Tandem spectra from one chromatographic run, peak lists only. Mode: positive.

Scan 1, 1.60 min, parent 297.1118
mz,intensity
176.071,43
177.070,42
205.065,359
222.068,70
233.060,225
234.066,41
237.091,999
238.094,73
250.062,54
254.094,77
265.086,702
266.092,152
267.065,93
282.089,309
297.112,151

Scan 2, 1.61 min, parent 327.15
mz,intensity
233.060,84
237.091,305
265.086,999
266.093,45
282.088,82
297.112,292

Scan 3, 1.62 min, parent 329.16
mz,intensity
205.064,45
233.060,86
237.091,370
238.094,90
265.086,999
266.090,331
282.088,88
297.112,262
298.115,81

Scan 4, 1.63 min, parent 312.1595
mz,intensity
65.063,204
175.099,171
177.091,249
204.103,70
206.117,447
209.097,52
226.099,57
238.099,498
241.085,63
241.122,57
254.093,603
269.117,999
283.133,771
312.159,632

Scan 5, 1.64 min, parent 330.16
mz,intensity
206.068,50
234.063,90
237.090,78
238.094,374
239.097,69
265.085,170
266.089,999
267.092,277
283.091,102
298.115,290
299.118,80

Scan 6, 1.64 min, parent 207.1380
mz,intensity
67.055,128
85.029,156
85.065,110
95.086,999
105.070,144
107.086,166
119.086,307
121.101,184
123.081,741
123.117,210
133.101,84
147.117,198
149.096,405
161.132,238
165.127,136
184.969,142
189.127,269
207.138,343

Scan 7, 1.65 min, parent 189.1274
mz,intensity
69.034,82
79.021,47
84.045,92
105.070,119
119.085,217
133.101,77
143.086,71
144.947,157
145.101,114
147.080,131
147.117,245
156.093,178
159.116,75
161.096,107
161.133,195
171.117,475
174.103,182
189.127,999

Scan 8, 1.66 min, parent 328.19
mz,intensity
58.066,69
233.060,82
237.091,314
265.086,999
266.090,129
282.088,95
297.112,291

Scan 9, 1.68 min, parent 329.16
mz,intensity
58.066,153
107.049,48
205.065,49
233.059,88
237.091,358
238.094,92
265.086,999
266.089,333
282.088,93
297.112,269
298.115,88

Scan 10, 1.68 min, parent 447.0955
mz,intensity
217.049,999
218.053,70
243.066,71
247.060,681
257.080,101
271.059,337
272.063,67
301.070,70
313.070,257
331.081,237

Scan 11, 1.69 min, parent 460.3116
mz,intensity
64.073,47
64.076,367
89.060,999
133.086,406
205.047,130

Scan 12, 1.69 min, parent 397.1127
mz,intensity
193.049,55
205.049,999
206.054,54
217.049,123
229.049,53
231.065,48
233.044,76
235.060,894
245.081,209
259.060,182
271.060,327
273.076,134
277.071,119
283.061,88
289.070,199
301.070,216
319.081,138
337.092,72

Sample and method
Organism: Euphorbiaceae
Mass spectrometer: Q-Exactive Plus
Preparation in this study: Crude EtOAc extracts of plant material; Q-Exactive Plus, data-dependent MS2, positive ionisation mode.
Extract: ethyl acetate
Setting: New Caledonia
Material: plant crude extract
Method: Q-Exactive Plus, ddMS2, positive mode
Data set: New Caledonian Euphorbiaceae part1
Tags: euphorbiaceae, new-caledonia
